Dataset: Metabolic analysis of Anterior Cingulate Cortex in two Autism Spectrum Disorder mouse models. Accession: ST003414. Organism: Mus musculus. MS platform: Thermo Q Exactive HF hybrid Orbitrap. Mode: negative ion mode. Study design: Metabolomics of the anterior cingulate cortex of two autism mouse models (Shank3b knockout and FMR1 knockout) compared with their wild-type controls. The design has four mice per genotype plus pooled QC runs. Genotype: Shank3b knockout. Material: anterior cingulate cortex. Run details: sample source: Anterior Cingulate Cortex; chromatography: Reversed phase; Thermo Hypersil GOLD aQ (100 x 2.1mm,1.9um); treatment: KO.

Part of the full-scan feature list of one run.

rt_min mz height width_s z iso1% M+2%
1.96 325.021 1.5e5 8 - - -
1.96 483.118 1.1e5 17 - - -
1.96 193.964 1.1e5 326 - - -
1.97 152.024 4.4e5 11 - - -
1.97 404.004 3.2e5 9 - - -
1.97 388.009 2.5e5 9 - - -
1.97 150.019 2.3e5 13 - - -
1.97 387.011 1.9e5 9 - - -
1.97 343.983 1.9e5 8 - - -
1.97 426.935 1.3e5 13 - - -
1.97 409.991 1.2e5 8 - - -
1.97 326.990 1.2e6 11 - - -
1.97 207.981 3.3e5 12 - - -
1.97 427.933 2.5e5 14 - - -
1.97 309.047 2.4e5 10 - - -
1.97 235.957 2.1e5 10 - - -
1.97 223.949 1.9e5 13 - - -
1.97 446.941 1.2e5 14 - - -
1.98 403.007 2.2e5 8 - - -
1.98 217.022 1.8e5 12 - - -
1.99 135.002 5.7e5 2 1 9 -
1.99 135.036 4.0e5 8 - - -
1.99 135.006 2.3e5 2 - - -
1.99 236.037 2.1e5 3 - - -
1.99 224.947 2.1e5 13 - - -
2.00 116.951 2.7e5 3 - - -
2.00 269.249 1.8e5 622 - - -
2.00 488.951 1.2e5 13 - - -
2.00 135.061 8.4e5 11 1 6 -
2.00 117.056 4.3e5 6 - - -
2.01 150.994 3.2e5 5 - - -
2.01 429.928 1.2e5 13 - - -
2.02 379.102 4.1e5 5 1 23 -
2.02 116.952 2.6e5 4 - - -
2.02 251.955 1.5e5 4 - - -
2.02 395.096 1.5e5 5 - - -
2.04 116.906 2.6e5 7 - - -
2.06 116.935 1.1e5 4 - - -
2.09 236.977 1.2e6 487 - - -
2.09 122.025 3.9e5 476 - - -
2.09 205.036 1.3e5 12 - - -
2.09 322.046 1.1e5 4 - - -
2.10 236.040 2.8e5 6 - - -
2.10 323.044 1.3e5 5 - - -
2.12 110.025 3.6e5 13 - - -
2.12 368.985 2.6e5 13 1 24 -
2.12 495.119 1.3e5 6 - - -
2.13 342.988 6.8e5 14 1 16 -
2.13 360.999 6.6e5 12 1 19 -
2.13 386.995 4.7e5 13 - - -
2.13 374.158 3.4e5 6 1 20 -
2.13 378.121 2.5e5 5 - - -
2.13 235.912 1.9e5 5 - - -
2.13 331.079 1.9e5 12 - - -
2.13 359.110 1.4e5 7 - - -
2.13 234.915 1.2e5 8 - - -
2.13 333.095 1.1e5 8 - - -
2.13 200.057 3.8e5 12 1 9 -
2.13 289.068 3.1e5 11 1 13 -
2.13 130.062 2.3e5 2 - - -
2.13 116.907 2.3e5 2 - - -
2.13 325.066 1.8e5 12 - - -
2.13 152.036 1.6e5 13 - - -
2.13 140.036 1.2e5 14 - - -
2.13 431.075 1.2e5 6 1 36 -
2.13 130.093 1.2e5 6 - - -
2.13 269.059 1.1e5 11 - - -
2.14 487.133 1.8e5 7 - - -
2.14 131.945 1.7e5 14 - - -
2.15 303.084 7.0e5 13 1 17 -
2.15 360.002 6.5e5 12 - - -
2.15 359.004 6.0e5 12 - - -
2.15 375.014 4.6e5 9 1 19 -
2.15 385.999 1.3e5 12 - - -
2.16 116.923 4.1e5 2 - - -
2.16 116.951 2.3e5 6 - - -
2.16 236.037 2.3e5 6 - - -
2.16 176.971 1.4e5 238 - - -
2.16 243.128 1.3e5 8 - - -
2.17 116.931 2.8e5 2 - - -
2.17 234.982 2.2e5 3 - - -
2.17 242.993 1.3e5 6 - - -
2.18 243.134 1.3e5 7 - - -
2.19 181.051 2.6e5 9 - - -
2.19 116.952 2.2e5 2 - - -
2.19 130.116 1.9e5 6 - - -
2.19 237.978 2.1e5 331 - - -
2.19 234.908 1.3e5 6 - - -
2.20 238.969 9.2e5 476 - - -
2.21 190.986 1.9e5 427 - - -
2.21 237.973 2.3e5 340 - - -
2.21 235.906 2.2e5 7 - - -
2.22 174.955 4.5e5 275 - - -
2.23 236.037 2.7e5 8 - - -
2.23 235.039 1.7e5 8 - - -
2.24 176.961 1.1e5 361 - - -
2.24 235.911 2.3e5 4 - - -
2.25 236.044 1.6e5 4 - - -
2.27 116.906 2.3e5 5 - - -
2.27 388.053 1.4e5 8 - - -
2.27 310.043 1.1e5 9 - - -
2.28 272.100 2.3e5 8 1 23 -
2.29 247.027 9.7e5 8 - - -
2.29 293.032 4.7e5 8 - - -
2.29 441.997 3.5e5 8 - - -
2.29 483.010 2.9e5 7 - - -
2.29 258.959 2.1e5 6 - - -
2.29 484.008 2.1e5 7 - - -
2.29 292.034 1.8e5 6 - - -
2.29 212.091 5.7e5 8 - - -
2.29 100.934 4.2e5 53 - - -
2.29 364.106 2.4e5 4 - - -
2.29 248.024 2.3e5 7 - - -
2.29 228.065 1.7e5 7 - - -
2.29 288.077 1.7e5 7 - - -
2.29 131.085 1.4e5 7 - - -
2.29 116.925 1.1e5 11 - - -
2.30 377.124 6.2e5 6 - - -
2.30 116.921 5.4e5 10 - - -
2.30 449.195 3.5e5 4 1 26 -
2.30 354.077 3.2e5 4 1 20 31
2.30 283.165 2.3e5 6 1 14 -
2.30 448.197 1.3e5 4 - - -
2.30 303.944 1.1e5 9 - - -
2.30 260.956 1.1e5 6 - - -
2.31 246.029 5.9e5 8 - - -
2.31 441.000 2.6e5 8 - - -
2.31 235.911 2.0e5 2 - - -
2.31 265.037 2.0e5 8 - - -
2.31 116.907 1.9e5 2 - - -
2.31 389.051 1.9e5 7 - - -
2.31 283.003 1.7e5 6 - - -
2.31 117.920 1.4e5 60 - - -
2.31 317.102 1.4e5 6 - - -
2.31 482.013 1.4e5 8 - - -
2.31 442.995 1.3e5 8 - - -
2.31 308.045 6.3e5 8 - - -
2.33 130.114 6.1e5 3 - - -
2.33 116.952 2.5e5 5 - - -
2.33 113.927 2.2e5 66 - - -
2.33 485.006 1.3e5 8 1 40 -
2.34 229.039 2.5e5 8 - - -
2.34 234.982 1.9e5 3 - - -
2.35 130.094 2.5e5 3 - - -
2.35 442.053 1.2e5 7 - - -
2.35 130.096 1.2e5 8 - - -
2.36 130.116 3.1e5 3 - - -
2.36 116.906 2.4e5 3 - - -
2.37 116.931 2.7e5 4 - - -
2.39 116.922 3.8e5 2 - - -
2.39 235.906 2.5e5 4 - - -
2.40 208.951 5.8e5 363 - - -
2.40 235.985 2.7e5 34 - - -
2.40 235.988 2.3e5 61 - - -
2.40 234.987 1.9e5 16 - - -
2.40 234.990 1.4e5 53 - - -
2.40 116.922 4.8e5 24 - - -
2.40 220.961 3.7e5 302 - - -
2.41 236.040 2.9e5 11 - - -
2.41 235.911 2.6e5 2 - - -
2.41 235.042 1.7e5 9 - - -
2.41 412.934 3.5e5 275 - - -
2.42 368.928 6.1e5 275 - - -
2.42 234.962 1.2e5 23 - - -
2.43 413.932 2.1e5 290 - - -
2.43 245.984 1.9e5 313 - - -
2.43 373.918 1.2e5 70 - - -
2.43 410.939 2.8e5 264 - - -
2.43 355.910 2.5e5 64 - - -
2.45 202.027 1.2e5 374 - - -
2.45 221.959 7.6e5 310 - - -
2.46 236.043 2.3e5 7 - - -
2.46 356.908 2.3e5 83 - - -
2.48 217.004 8.5e5 317 - - -
2.49 116.931 2.3e5 6 - - -
2.49 275.021 1.2e5 8 - - -
2.50 201.026 9.5e5 456 - - -
2.50 116.907 2.1e5 7 - - -
2.50 211.929 1.3e5 72 - - -
2.50 318.030 1.3e5 9 - - -
2.51 235.044 1.7e5 5 - - -
2.52 101.061 6.6e5 22 - - -
2.52 116.933 1.2e5 10 - - -
2.52 411.937 4.8e5 273 - - -
2.52 222.956 1.5e5 258 - - -
2.53 235.038 1.5e5 3 - - -
2.55 236.043 2.3e5 6 - - -
2.56 177.969 9.1e5 310 - - -
2.56 448.901 2.7e5 219 - - -
2.56 240.969 2.5e5 434 - - -
2.57 116.906 1.9e5 3 - - -
2.58 371.921 6.8e5 281 - - -
2.58 203.024 1.5e5 432 - - -
2.60 166.051 2.7e5 12 - - -
2.60 476.094 5.0e5 15 - - -
2.60 447.904 2.9e5 215 - - -
2.61 235.912 2.5e5 2 - - -
2.61 176.951 1.7e5 317 - - -
2.61 234.914 1.5e5 7 - - -
2.62 236.039 2.9e5 8 - - -
2.62 372.919 1.8e5 258 - - -
2.62 236.036 2.0e5 4 - - -
2.62 235.038 1.2e5 4 - - -
2.64 191.984 8.5e5 451 - - -
2.64 101.061 6.4e5 39 - - -
2.66 211.920 4.4e5 294 - - -
2.67 116.951 1.4e5 4 - - -
2.67 449.899 1.4e5 196 - - -
2.68 446.906 1.2e5 168 - - -
2.69 116.952 2.0e5 9 - - -
2.70 235.906 2.4e5 2 - - -
2.70 234.909 1.4e5 2 - - -
2.72 116.906 2.1e5 3 - - -
2.75 116.952 1.9e5 5 - - -
2.75 235.043 1.7e5 4 - - -
2.78 235.038 1.5e5 5 - - -
2.79 409.830 1.2e5 235 - - -
2.80 116.906 1.9e5 5 - - -
2.81 116.951 2.0e5 4 - - -
2.81 207.953 1.1e5 314 - - -
2.82 235.905 2.3e5 6 - - -
2.82 236.036 2.2e5 6 - - -
2.82 234.908 1.4e5 7 - - -
2.82 234.962 1.2e5 24 - - -
2.83 236.040 2.8e5 15 - - -
2.85 175.963 1.3e5 348 - - -
2.88 116.952 2.1e5 4 - - -
2.91 116.952 2.4e5 2 - - -
2.93 114.935 8.0e5 691 - - -
2.93 160.893 4.5e5 264 - - -
2.94 266.999 3.1e5 5 1 11 -
2.94 235.912 2.1e5 5 - - -
2.94 234.914 1.3e5 6 - - -
2.94 236.043 1.6e5 2 - - -
2.94 267.148 1.6e5 2 - - -
2.95 116.907 2.3e5 3 - - -
2.96 235.043 1.6e5 7 - - -
2.97 266.992 3.3e5 1 - - -
2.97 235.906 2.4e5 1 - - -
2.97 234.909 1.5e5 1 - - -
2.97 235.039 1.4e5 3 - - -
2.98 116.906 2.5e5 3 - - -
2.99 287.995 4.0e5 297 - - -
2.99 267.148 2.1e5 2 - - -
3.00 143.072 2.2e5 566 - - -
3.01 124.041 2.6e5 389 - - -
3.01 235.905 2.0e5 1 - - -
3.01 235.038 1.3e5 2 - - -
3.02 116.921 3.7e5 6 - - -
3.03 234.910 1.6e5 5 - - -
3.04 236.042 2.4e5 2 - - -
3.05 236.036 1.6e5 3 - - -
3.07 116.952 2.5e5 1 - - -
3.07 267.000 2.2e5 1 - - -
3.07 192.912 1.2e5 33 - - -
3.08 235.906 2.1e5 2 - - -
3.08 116.951 2.3e5 3 - - -
3.09 234.990 1.3e5 14 - - -
3.09 235.912 2.1e5 3 - - -
3.11 385.010 1.8e5 20 - - -
3.11 234.914 1.4e5 4 - - -
3.11 446.035 1.4e5 21 - - -
3.11 392.996 1.8e5 19 - - -
3.11 499.954 1.4e5 21 - - -
3.11 429.021 1.2e5 20 - - -
3.11 267.101 1.1e5 12 - - -
3.13 135.032 5.2e5 21 1 6 -
3.13 118.927 4.8e5 663 - - -
3.13 383.015 2.9e5 21 - - -
3.13 430.019 1.5e5 20 - - -
3.14 284.268 9.2e5 760 - - -
3.14 535.155 7.4e5 12 1 23 -
3.14 384.013 7.0e5 21 - - -
3.14 349.077 5.4e5 20 - - -
3.14 366.999 3.5e5 17 - - -
3.14 500.952 1.5e5 21 - - -
3.14 445.032 6.6e5 21 - - -
3.14 592.074 1.9e5 16 - - -
3.14 330.070 1.6e5 13 - - -
3.16 501.950 1.2e5 22 - - -
3.17 112.052 5.5e5 17 1 6 -
3.17 159.894 4.1e5 246 - - -
3.17 235.909 2.6e5 8 - - -
3.17 162.894 6.2e5 265 - - -
3.17 164.896 2.7e5 248 - - -
3.17 411.007 1.6e5 19 - - -
3.17 196.903 1.2e5 27 - - -
3.18 267.149 4.0e5 2 - - -
3.18 195.906 3.4e5 34 - - -
3.18 236.037 2.3e5 3 - - -
3.18 235.038 1.4e5 2 - - -
3.19 266.998 3.4e5 2 1 11 -
3.20 267.061 1.5e5 4 - - -
3.20 116.922 3.5e5 5 - - -
3.20 116.925 1.1e5 2 - - -
3.21 116.907 2.3e5 4 - - -
3.23 116.931 2.7e5 3 - - -
3.23 236.035 1.1e5 3 - - -
3.25 235.906 2.0e5 6 - - -
3.25 234.908 1.2e5 6 - - -
3.27 161.895 2.5e5 251 - - -
3.27 285.889 2.3e5 278 - - -
3.27 236.043 1.6e5 2 - - -
3.27 234.911 1.6e5 8 - - -
3.29 101.061 6.0e5 4 - - -
3.30 235.041 1.6e5 6 - - -
3.31 116.952 2.2e5 2 - - -
3.32 234.989 1.3e5 21 - - -
3.32 236.036 1.6e5 2 - - -
3.32 234.987 1.3e5 8 - - -
3.33 236.041 2.4e5 1 - - -
3.36 283.089 2.4e5 21 - - -
3.37 235.038 1.3e5 4 - - -
3.37 399.024 1.2e5 23 - - -
3.38 116.952 2.0e5 2 - - -
3.40 235.908 2.5e5 6 - - -
3.40 234.911 1.6e5 6 - - -
3.41 234.866 1.2e5 255 - - -
3.41 285.272 1.1e5 567 - - -
3.42 134.048 3.7e5 20 - - -
3.44 116.952 2.0e5 2 - - -
3.45 112.052 5.2e5 54 - - -
3.46 116.951 2.0e5 2 - - -
3.48 365.136 4.3e5 13 - - -
3.48 235.912 2.2e5 4 - - -
3.50 259.131 2.3e5 8 - - -
3.51 116.907 1.9e5 4 - - -
3.52 116.952 2.1e5 3 - - -
3.53 236.040 2.5e5 11 - - -
3.53 235.042 1.6e5 10 - - -
3.53 235.906 2.3e5 2 - - -
3.53 116.931 2.3e5 1 - - -
3.53 236.036 1.6e5 2 - - -
3.53 234.908 1.4e5 2 - - -
3.53 234.989 1.3e5 19 - - -
3.54 229.931 2.1e5 228 - - -
3.55 235.039 1.2e5 3 - - -
3.56 116.905 2.0e5 1 - - -
3.56 116.951 1.6e5 1 - - -
3.57 116.952 1.8e5 1 - - -
3.57 234.914 1.2e5 1 - - -
3.59 236.043 1.6e5 1 - - -
3.60 116.906 1.9e5 3 - - -
3.60 236.036 1.7e5 2 - - -
3.65 116.951 1.9e5 5 - - -
3.65 235.039 1.2e5 2 - - -
3.66 235.906 2.3e5 2 - - -
3.66 234.909 1.4e5 2 - - -
3.68 235.911 2.0e5 2 - - -
3.68 116.907 1.5e5 2 - - -
3.68 234.914 1.2e5 2 - - -
3.68 116.952 1.7e5 2 - - -
3.70 116.906 1.9e5 3 - - -
3.74 116.907 1.9e5 4 - - -
3.74 235.906 2.1e5 4 - - -
3.74 234.909 1.2e5 4 - - -
3.78 116.931 2.0e5 2 - - -
3.78 236.043 1.8e5 3 - - -
3.81 236.037 2.2e5 6 - - -
3.82 236.040 2.5e5 10 - - -
3.82 116.952 1.9e5 4 - - -
3.82 235.905 1.3e5 4 - - -
3.85 116.951 1.8e5 5 - - -
3.86 116.931 2.5e5 3 - - -
3.88 187.098 2.9e5 12 - - -
3.88 235.911 2.2e5 5 - - -
3.88 234.914 1.4e5 3 - - -
3.88 235.044 1.2e5 2 - - -
3.92 116.952 2.0e5 4 - - -
3.92 235.041 1.5e5 10 - - -
3.94 116.931 2.4e5 2 - - -
3.94 235.905 1.7e5 4 - - -
3.95 121.030 9.1e5 154 - - -
3.95 235.045 1.2e5 3 - - -
3.97 235.909 2.4e5 3 - - -
3.97 116.906 1.9e5 3 - - -
3.97 234.911 1.5e5 3 - - -
3.99 121.030 9.8e5 3 - - -
3.99 236.036 1.7e5 3 - - -
3.99 235.038 1.1e5 2 - - -
4.00 234.914 1.3e5 4 - - -
4.00 235.912 2.1e5 4 - - -
4.01 116.952 1.9e5 2 - - -
4.02 116.905 1.9e5 1 - - -
4.05 235.905 1.9e5 4 - - -
4.05 234.908 1.2e5 4 - - -
4.06 116.931 2.3e5 6 - - -
4.07 116.952 1.9e5 2 - - -
4.08 236.041 2.4e5 8 - - -
4.09 116.951 1.8e5 2 - - -
4.09 235.038 1.2e5 5 - - -
4.11 101.061 6.3e5 6 - - -
4.14 234.989 1.3e5 37 - - -
4.14 116.905 1.7e5 3 - - -
4.15 236.037 2.3e5 3 - - -
4.15 235.912 1.8e5 1 - - -
4.17 235.908 2.4e5 14 - - -
4.17 116.906 1.9e5 5 - - -
4.17 236.043 1.9e5 3 - - -
4.18 116.907 1.6e5 2 - - -
